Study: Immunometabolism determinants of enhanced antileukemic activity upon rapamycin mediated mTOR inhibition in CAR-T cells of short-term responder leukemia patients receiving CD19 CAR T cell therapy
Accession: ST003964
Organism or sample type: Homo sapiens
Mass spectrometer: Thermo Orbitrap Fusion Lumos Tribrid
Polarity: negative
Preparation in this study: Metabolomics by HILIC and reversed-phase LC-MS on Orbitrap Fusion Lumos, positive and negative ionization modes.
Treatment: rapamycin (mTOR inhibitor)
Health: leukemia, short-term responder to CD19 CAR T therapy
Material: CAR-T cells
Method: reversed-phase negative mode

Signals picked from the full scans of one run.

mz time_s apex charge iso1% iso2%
173.1183 760 3.0e5 - - -
589.0128 760 1.2e5 - - -
333.1351 760 1.0e5 - - -
285.0165 761 4.8e5 - - -
248.9792 761 3.0e5 - - -
259.0194 761 1.7e5 - - -
565.0115 761 1.2e5 - - -
492.9936 761 1.2e5 - - -
475.0418 761 1.1e5 - - -
251.0925 761 6.4e5 - - -
409.0503 761 1.8e5 - - -
195.0064 761 1.3e5 - - -
227.1289 762 6.8e5 - - -
249.0157 762 3.4e5 - - -
315.1813 762 2.6e5 - - -
563.0156 762 1.4e5 - - -
266.1511 762 4.6e5 - - -
178.9931 762 3.9e5 - - -
179.1078 762 1.4e5 - - -
329.0430 762 1.4e5 - - -
283.1548 762 1.3e5 - - -
329.1606 762 1.3e5 - - -
422.9908 762 1.1e5 - - -
458.9900 762 1.1e5 - - -
237.0157 763 2.5e5 - - -
223.0284 763 2.1e5 - - -
343.0196 764 6.2e5 - - -
292.9863 764 4.9e5 - - -
269.0218 764 4.2e5 - - -
267.1435 764 1.8e5 - - -
307.1558 764 1.6e5 - - -
311.0326 764 1.5e5 - - -
181.0083 764 1.4e5 - - -
319.0387 764 5.4e5 - - -
335.0334 764 3.9e5 - - -
289.0283 764 2.7e5 - - -
162.9988 764 2.6e5 - - -
201.0145 764 1.6e5 - - -
340.0117 764 1.2e5 - - -
248.0800 765 2.7e5 - - -
